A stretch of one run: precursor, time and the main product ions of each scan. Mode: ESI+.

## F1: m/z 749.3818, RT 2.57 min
737.4027:999
738.4065:410
739.4082:84
334.2092:69
247.1772:46
465.2288:44

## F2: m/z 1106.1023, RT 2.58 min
737.4028:999
738.4054:360
739.4079:75

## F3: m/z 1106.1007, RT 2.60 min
737.4023:999
738.4050:361
739.4089:85

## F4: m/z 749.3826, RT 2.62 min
737.4026:999
738.4058:336
739.4072:101
334.2089:71
247.1750:64
465.2293:58

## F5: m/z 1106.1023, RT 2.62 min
737.4026:999
738.4058:350
739.4094:82

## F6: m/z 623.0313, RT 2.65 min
623.0300:999
540.0068:568
477.9872:334
393.9706:262
331.9539:231
558.0171:214
455.9874:178
475.9940:162
415.9726:136
351.9594:131
413.9765:107
291.9401:100
289.9442:98
269.9365:93
186.9633:79
353.9542:78
333.9492:73

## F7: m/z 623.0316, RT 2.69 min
623.0297:999
540.0060:650
477.9899:376
393.9697:345
475.9932:301
455.9882:275
331.9561:272
558.0159:262
413.9782:209
289.9423:199
415.9744:175
269.9374:152
351.9616:142
186.9627:118
541.0095:100
311.9471:92
125.9908:82

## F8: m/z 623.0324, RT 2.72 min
623.0306:999
540.0067:702
393.9716:372
477.9894:354
475.9944:319
558.0174:260
455.9879:224
331.9545:219
413.9773:191
351.9622:181
415.9721:179
289.9434:155
269.9379:136
457.9825:126
291.9401:112
373.9650:90
125.9910:80

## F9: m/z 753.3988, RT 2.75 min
753.3966:999
86.0600:160
105.1024:155
131.0814:108
88.0755:101
263.1713:97
350.2030:96
737.4005:79
738.4042:77
114.0549:72
481.2245:72
739.4080:60
751.4197:49
244.0939:47
113.0717:45
359.1194:42

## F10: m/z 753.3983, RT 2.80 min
753.3975:999
86.0602:157
131.0822:129
105.1030:120
263.1717:119
350.2033:81
88.0755:78
738.4032:66
114.0542:51
113.0707:48
359.1188:41
481.2245:40

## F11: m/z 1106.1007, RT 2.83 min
737.4028:999
738.4057:358
739.4078:91

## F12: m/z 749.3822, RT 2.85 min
737.4028:999
738.4062:371
739.4072:115
334.2082:72
247.1773:70
465.2319:51

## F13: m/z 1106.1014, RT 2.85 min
737.4031:999
738.4056:360
739.4101:97

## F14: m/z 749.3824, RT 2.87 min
737.4031:999
738.4059:337
739.4071:101
334.2091:84
247.1780:62
89.1070:35

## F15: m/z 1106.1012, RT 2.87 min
737.4025:999
738.4061:362
739.4089:87

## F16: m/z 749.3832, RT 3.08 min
737.4018:999
738.4042:341
739.4043:75
334.2097:74
465.2324:71
247.1772:67
86.0609:38

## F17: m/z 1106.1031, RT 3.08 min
737.4027:999
738.4060:383
739.4084:85

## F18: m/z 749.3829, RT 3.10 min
737.4021:999
738.4046:371
739.4096:81
247.1768:76
334.2076:61
465.2296:54

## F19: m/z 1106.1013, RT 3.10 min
737.4028:999
738.4056:369
739.4086:91

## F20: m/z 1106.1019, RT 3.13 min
737.4023:999
738.4058:375
739.4095:96

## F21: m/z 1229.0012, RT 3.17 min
737.4023:999
738.4053:349
739.4092:96

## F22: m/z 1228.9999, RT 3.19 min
737.4031:999
738.4069:370
739.4102:95

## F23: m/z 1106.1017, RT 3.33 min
737.4028:999
738.4055:368
739.4083:89

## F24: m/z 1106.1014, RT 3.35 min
737.4029:999
738.4062:360
739.4090:86

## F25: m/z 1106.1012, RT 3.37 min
737.4032:999
738.4064:355
739.4080:90

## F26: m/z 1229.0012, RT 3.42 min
737.4040:999
738.4069:355
739.4094:85

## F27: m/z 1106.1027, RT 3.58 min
737.4037:999
738.4069:371
739.4090:88

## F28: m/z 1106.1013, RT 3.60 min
737.4031:999
738.4055:380
739.4093:74

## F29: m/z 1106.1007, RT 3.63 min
737.4040:999
738.4064:376
739.4091:92

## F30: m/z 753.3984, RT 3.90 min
753.3979:999
105.1023:164
86.0597:119
131.0820:109
751.4173:101
350.2047:96
88.0761:85
263.1728:65
113.0704:62
114.0547:62
481.2247:61
359.1210:45
70.0642:41

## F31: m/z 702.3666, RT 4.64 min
702.3647:999
184.1446:610
271.1766:290
167.1181:224
159.0765:141
166.1345:70
402.1988:63
185.1471:61
131.0810:60
253.1661:58
272.1793:45
684.3566:35
72.0802:34
414.1889:26
168.1218:24
86.0598:22
139.1230:20
272.0900:20
560.2682:20

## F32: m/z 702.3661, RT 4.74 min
702.3662:999
184.1445:593
271.1765:310
167.1182:222
159.0766:125
253.1663:70
402.1991:65
185.1475:61
131.0821:55
166.1340:47
560.2669:34
272.1801:34
272.0892:31
684.3556:26
191.0663:23
139.1236:22
283.1660:22
168.1217:22
72.0807:19
301.1764:19
308.2339:18

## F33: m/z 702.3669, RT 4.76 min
702.3657:999
184.1443:639
271.1767:313
167.1180:237
159.0766:152
402.1979:68
253.1668:68
131.0815:60
185.1476:54
166.1341:52
272.1801:38
272.0881:34
72.0808:32
684.3521:30
139.1235:27
560.2665:25
86.0600:23
308.2343:23
113.0712:23
191.0665:22
283.1650:22
110.0965:20

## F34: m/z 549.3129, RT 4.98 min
275.1606:999
177.0876:329
131.0817:288
159.0766:276
114.0550:226
276.1642:135
99.0800:39
68.0489:35

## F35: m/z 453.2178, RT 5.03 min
169.0318:999
369.2058:178
453.2181:142
86.0601:126
170.0352:83
131.0816:80
369.7068:76
171.0283:52
113.0704:51
72.0810:46
247.1771:44
89.1073:40
97.1004:39
114.0550:35

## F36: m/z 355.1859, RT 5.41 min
355.1844:999
86.0604:115
131.0810:90
72.0806:70
89.1069:56
114.0550:55

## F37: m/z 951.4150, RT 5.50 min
951.4147:999
737.4033:831
738.4069:271
334.2088:206
465.2310:176
949.4141:160
247.1769:110
319.1873:87
736.3974:75
719.3932:64
739.4099:59
89.1074:49
466.2336:33
649.3035:32
215.0198:28
560.2687:28
595.3065:28
335.2118:26
131.0815:25
720.3917:25

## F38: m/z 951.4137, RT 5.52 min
951.4139:999
737.4033:864
738.4061:300
334.2087:205
465.2305:177
247.1768:106
949.4088:73
719.3929:67
739.4091:57
649.3035:42
89.1073:40
335.2116:37
466.2330:35
595.3054:34
215.0205:29
560.2678:27
86.0598:27

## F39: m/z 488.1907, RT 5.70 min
215.0197:999
488.1904:220
167.0162:195
381.1833:160
171.0472:138
216.0226:122
123.0445:107
359.0727:106
217.0162:90
86.0597:85
139.0210:71
381.6854:69
369.2050:64
187.0244:46
131.0805:45
181.0325:44
225.0052:43
169.0318:43
201.0040:40
247.1783:39

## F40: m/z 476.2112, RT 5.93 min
215.0196:999
476.2100:238
181.0318:142
167.0166:111
216.0231:108
86.0600:108
217.0159:103
131.0816:96
369.2059:67
171.0474:56
139.0216:51
114.0544:51
247.1772:48
72.0805:46
185.0092:46
123.0434:37
113.0707:37
213.0059:34
169.0317:34

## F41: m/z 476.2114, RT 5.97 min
215.0197:999
181.0318:135
476.2112:124
216.0224:99
167.0168:93
86.0601:93
217.0163:85
131.0816:73
263.1600:60
139.0215:51
72.0805:48
171.0481:46
369.2063:45
113.0709:44
114.0551:42
199.9961:40
247.1768:38
168.0235:37
182.0379:37
89.1075:35
116.0707:30

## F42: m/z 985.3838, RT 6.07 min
985.3841:999
737.4037:839
738.4065:299
334.2093:107
465.2312:64
739.4105:62
335.0735:56
247.1769:56
983.3707:44
719.3948:39
649.3027:28

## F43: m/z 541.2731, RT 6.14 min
282.1317:999
283.1353:120
142.0482:102
215.0204:61
86.0601:53
70.0650:50
195.0115:42
280.9917:41
169.1333:34
284.1418:31
131.0825:30

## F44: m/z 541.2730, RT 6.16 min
282.1319:999
283.1345:107
142.0480:100
215.0204:33
284.1437:33
195.0120:33
86.0599:30

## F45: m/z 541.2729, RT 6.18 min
282.1313:999
283.1353:128
142.0471:111

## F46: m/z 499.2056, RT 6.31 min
261.0071:999
199.0247:248
227.0196:217
263.0035:135
262.0100:120
211.9964:106
499.2057:94
86.0598:90
245.9837:89
131.0816:66
213.0031:58
247.1767:51
72.0805:50
89.1071:44
334.2084:38
369.2061:38
214.0108:32
465.2316:32
113.0710:32
114.0552:31

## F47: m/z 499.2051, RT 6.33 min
261.0072:999
199.0247:230
227.0196:214
263.0036:132
262.0099:120
499.2049:114
211.9960:96
245.9840:84
86.0599:72
131.0813:57
247.1767:47
72.0805:47
89.1073:42
213.0030:39
334.2086:38
465.2303:31

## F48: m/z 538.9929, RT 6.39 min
280.9912:999
407.0755:519
272.9715:498
86.0598:213
215.0187:171
409.0757:158
408.0792:145
273.9721:131
519.1271:100
274.9688:88
244.9754:88
281.9926:73
131.0809:73
142.0864:56
70.0647:48

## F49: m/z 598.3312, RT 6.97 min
325.1735:999
326.1588:447
296.1468:140
327.1622:51
152.0315:39
297.1784:38
251.1729:36

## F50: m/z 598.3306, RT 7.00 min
325.1737:999
326.1631:245
296.1471:135
297.1798:45
152.0320:36

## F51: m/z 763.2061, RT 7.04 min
303.1912:999
177.0874:392
461.0207:307
383.0080:276
159.0764:222
131.0816:211
114.0550:202
304.1941:161
299.0234:131
413.0175:106
460.0365:96
395.0074:90
462.0255:68
384.0112:60
463.0174:51
385.0060:36
127.1112:35
366.0057:34
364.9976:34

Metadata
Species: Burkholderia cenocepacia
Instrument: impact II
Run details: method: positive mode, impact II; medium: M9 minimal medium; strain: K56-2; genotype: hmgA mutant (pyomelanin-producing)
Project: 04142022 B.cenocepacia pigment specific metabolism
